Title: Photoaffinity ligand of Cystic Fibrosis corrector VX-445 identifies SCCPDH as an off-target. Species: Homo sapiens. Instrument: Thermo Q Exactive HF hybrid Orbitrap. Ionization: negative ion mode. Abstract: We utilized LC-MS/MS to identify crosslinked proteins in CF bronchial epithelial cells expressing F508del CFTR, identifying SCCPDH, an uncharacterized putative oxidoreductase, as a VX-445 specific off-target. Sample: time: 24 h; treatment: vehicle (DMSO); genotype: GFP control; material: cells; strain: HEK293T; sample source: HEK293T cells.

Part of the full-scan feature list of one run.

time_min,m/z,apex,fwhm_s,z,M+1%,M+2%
11.90,90.010,5.3e4,5,-,-,-
11.90,111.008,2.7e4,17,-,-,-
11.91,191.019,2.7e5,5,-,-,-
11.91,132.867,9.5e4,3,-,-,-
11.91,134.046,6.0e4,2,-,-,-
11.95,524.930,3.2e4,153,-,-,-
11.96,146.960,6.4e4,5,-,-,-
11.97,190.928,5.6e4,19,-,-,-
11.98,112.985,2.0e5,5,-,-,-
12.00,89.024,2.6e5,8,-,-,-
12.00,134.046,6.4e4,9,-,-,-
12.02,90.010,5.3e4,6,-,-,-
12.03,78.959,1.6e5,1,-,-,-
12.03,91.030,2.9e4,5,-,-,-
12.04,112.985,2.0e5,3,-,-,-
12.04,146.960,6.0e4,3,-,-,-
12.04,190.928,5.6e4,3,-,-,-
12.04,109.040,3.7e4,9,-,-,-
12.07,106.041,6.1e4,9,-,-,-
12.08,190.928,5.6e4,4,-,-,-
12.08,194.946,3.1e4,175,-,-,-
12.09,78.959,1.6e5,2,-,-,-
12.09,146.960,6.0e4,2,-,-,-
12.10,112.985,2.0e5,8,-,-,-
12.11,91.030,2.6e4,5,-,-,-
12.11,116.928,3.9e4,6,-,-,-
12.11,109.040,3.5e4,4,-,-,-
12.12,89.024,2.5e5,2,-,-,-
12.12,90.010,5.5e4,9,-,-,-
12.13,132.867,1.1e5,3,-,-,-
12.13,134.046,6.3e4,6,-,-,-
12.13,111.008,2.5e4,2,-,-,-
12.14,146.961,5.5e4,4,-,-,-
12.16,91.030,2.5e4,3,-,-,-
12.16,547.958,1.2e5,230,-,-,-
12.18,132.867,9.9e4,1,-,-,-
12.19,89.024,2.4e5,4,-,-,-
12.19,78.959,1.6e5,3,-,-,-
12.19,158.978,5.0e4,35,-,-,-
12.21,132.867,1.1e5,3,-,-,-
12.21,134.046,6.7e4,7,-,-,-
12.21,104.025,4.0e4,19,-,-,-
12.22,116.928,4.3e4,26,-,-,-
12.23,146.960,5.2e4,7,-,-,-
12.25,386.939,2.9e4,7,-,-,-
12.27,78.959,1.6e5,3,-,-,-
12.29,190.928,6.2e4,11,-,-,-
12.32,121.040,3.0e4,115,-,-,-
12.32,132.867,1.1e5,7,-,-,-
12.33,89.024,2.6e5,19,-,-,-
12.33,146.960,4.9e4,4,-,-,-
12.33,104.025,4.3e4,10,-,-,-
12.33,106.041,6.1e4,8,1,8,-
12.33,78.959,1.6e5,6,-,-,-
12.33,134.046,6.1e4,3,-,-,-
12.33,107.025,4.8e4,6,-,-,-
12.38,107.024,4.3e4,3,-,-,-
12.38,146.960,4.4e4,2,-,-,-
12.40,190.928,6.3e4,7,-,-,-
12.40,216.928,2.9e4,659,-,-,-
12.41,78.959,1.6e5,9,-,-,-
12.42,134.046,6.1e4,1,-,-,-
12.46,134.046,6.2e4,2,1,8,-
12.46,90.010,5.5e4,4,-,-,-
12.46,107.025,4.7e4,13,-,-,-
12.46,146.960,4.3e4,8,-,-,-
12.48,111.008,2.9e4,21,-,-,-
12.49,112.985,2.0e5,4,-,-,-
12.51,134.046,6.5e4,2,-,-,-
12.53,104.025,4.0e4,14,-,-,-
12.53,134.046,6.4e4,2,-,-,-
12.53,146.960,4.4e4,13,-,-,-
12.53,92.996,2.4e4,108,-,-,-
12.54,190.928,7.1e4,8,-,-,-
12.54,146.938,5.1e4,79,-,-,-
12.55,91.030,2.9e4,25,-,-,-
12.55,112.985,1.9e5,3,-,-,-
12.56,134.046,6.2e4,2,-,-,-
12.57,134.046,6.6e4,3,-,-,-
12.59,89.024,2.4e5,2,-,-,-
12.59,91.030,2.7e4,2,-,-,-
12.59,111.008,2.8e4,6,-,-,-
12.60,132.867,1.2e5,4,-,-,-
12.60,112.985,2.0e5,3,-,-,-
12.60,158.978,3.8e4,41,-,-,-
12.62,90.010,5.6e4,5,-,-,-
12.62,134.046,6.6e4,3,-,-,-
12.63,106.041,5.2e4,8,-,-,-
12.64,111.008,2.8e4,9,-,-,-
12.64,132.867,1.1e5,2,-,-,-
12.64,91.030,2.9e4,11,-,-,-
12.66,112.985,1.9e5,2,-,-,-
12.66,134.046,7.1e4,1,-,-,-
12.66,90.010,5.1e4,4,-,-,-
12.68,134.046,6.5e4,2,-,-,-
12.69,112.985,2.0e5,3,-,-,-
12.70,78.959,1.5e5,6,-,-,-
12.71,90.010,5.3e4,3,-,-,-
12.71,104.025,4.3e4,11,-,-,-
12.72,107.025,5.1e4,18,-,-,-
12.75,132.867,1.2e5,8,-,-,-
12.75,134.046,7.0e4,4,-,-,-
12.76,112.985,2.0e5,3,-,-,-
12.76,190.928,7.5e4,16,-,-,-
12.77,134.046,7.0e4,2,-,-,-
12.77,111.008,2.8e4,5,-,-,-
12.79,78.959,1.6e5,6,-,-,-
12.83,106.040,5.1e4,6,-,-,-
12.84,104.025,4.0e4,6,-,-,-
12.84,116.928,3.7e4,18,-,-,-
12.84,505.989,4.6e4,99,-,-,-
12.84,111.008,3.0e4,2,-,-,-
12.85,190.928,7.6e4,10,-,-,-
12.87,78.959,1.4e5,1,-,-,-
12.87,164.956,3.4e4,180,-,-,-
12.88,90.010,5.7e4,8,-,-,-
12.88,112.985,2.1e5,12,-,-,-
12.90,90.010,5.0e4,3,-,-,-
12.90,78.959,1.5e5,2,-,-,-
12.90,134.046,7.1e4,6,-,-,-
12.93,104.025,3.8e4,5,-,-,-
12.93,132.867,1.2e5,2,-,-,-
12.93,91.030,3.1e4,11,-,-,-
12.93,116.025,2.5e4,291,-,-,-
12.94,89.024,2.4e5,18,-,-,-
12.96,106.041,5.8e4,3,-,-,-
12.96,78.959,1.5e5,6,-,-,-
12.97,111.008,2.7e4,7,-,-,-
12.98,134.046,6.7e4,2,-,-,-
13.00,558.900,2.7e4,118,-,-,-
13.01,132.867,1.3e5,7,-,-,-
13.01,111.008,3.1e4,12,-,-,-
13.03,90.010,5.4e4,4,-,-,-
13.03,107.025,5.1e4,11,-,-,-
13.05,190.928,7.6e4,4,1,3,-
13.05,134.046,6.6e4,2,-,-,-
13.06,112.985,2.0e5,5,-,-,-
13.06,90.010,6.1e4,6,-,-,-
13.06,106.040,7.3e4,8,-,-,-
13.06,116.928,3.8e4,49,-,-,-
13.06,190.928,7.1e4,1,1,3,-
13.08,146.938,5.3e4,46,-,-,-
13.10,89.024,2.3e5,8,-,-,-
13.10,112.985,2.0e5,3,-,-,-
13.11,78.959,1.4e5,6,-,-,-
13.13,109.040,4.0e4,62,-,-,-
13.14,95.025,3.2e4,67,-,-,-
13.14,190.928,7.5e4,6,-,-,-
13.15,132.867,1.2e5,5,-,-,-
13.15,134.046,7.2e4,9,-,-,-
13.16,78.959,1.4e5,6,-,-,-
13.17,104.025,4.1e4,16,-,-,-
13.18,190.928,7.4e4,6,-,-,-
13.20,401.416,3.5e4,12,-,-,-
13.20,111.008,2.8e4,2,-,-,-
13.21,134.046,7.8e4,3,-,-,-
13.21,604.907,4.9e4,142,-,-,-
13.21,132.867,1.2e5,4,-,-,-
13.23,111.008,2.5e4,2,-,-,-
13.24,132.867,1.1e5,1,-,-,-
13.24,91.030,2.9e4,17,-,-,-
13.26,576.911,3.2e4,147,-,-,-
13.27,146.960,3.5e4,206,-,-,-
13.28,132.867,1.1e5,3,-,-,-
13.28,134.046,7.4e4,6,-,-,-
13.28,107.025,4.9e4,15,-,-,-
13.28,95.025,3.1e4,4,-,-,-
13.30,190.928,7.0e4,10,-,-,-
13.31,89.024,2.3e5,15,-,-,-
13.31,112.985,2.1e5,2,-,-,-
13.31,158.978,3.5e4,402,-,-,-
13.32,78.959,1.4e5,9,-,-,-
13.32,90.010,5.5e4,5,-,-,-
13.32,91.030,2.8e4,3,-,-,-
13.32,146.965,2.7e4,109,-,-,-
13.36,90.010,5.1e4,1,-,-,-
13.36,112.985,2.0e5,5,-,-,-
13.39,132.867,1.3e5,11,-,-,-
13.39,134.864,7.1e4,179,-,-,-
13.39,134.046,7.0e4,3,-,-,-
13.39,107.025,4.7e4,3,-,-,-
13.39,94.005,2.6e4,335,-,-,-
13.44,90.010,5.8e4,6,-,-,-
13.45,112.985,2.0e5,6,-,-,-
13.46,78.959,1.4e5,1,-,-,-
13.47,111.008,3.0e4,22,-,-,-
13.48,78.959,1.4e5,4,-,-,-
13.48,91.030,2.9e4,18,-,-,-
13.50,78.959,1.4e5,5,-,-,-
13.50,146.938,4.9e4,13,-,-,-
13.51,132.867,1.2e5,2,-,-,-
13.53,107.025,4.9e4,8,-,-,-
13.54,134.046,7.4e4,2,-,-,-
13.55,190.928,7.1e4,3,-,-,-
13.55,90.010,5.4e4,7,1,7,-
13.59,78.959,1.4e5,3,-,-,-
13.59,132.867,1.2e5,8,-,-,-
13.59,134.046,7.5e4,6,-,-,-
13.60,89.024,2.3e5,3,-,-,-
13.60,190.928,7.3e4,8,-,-,-
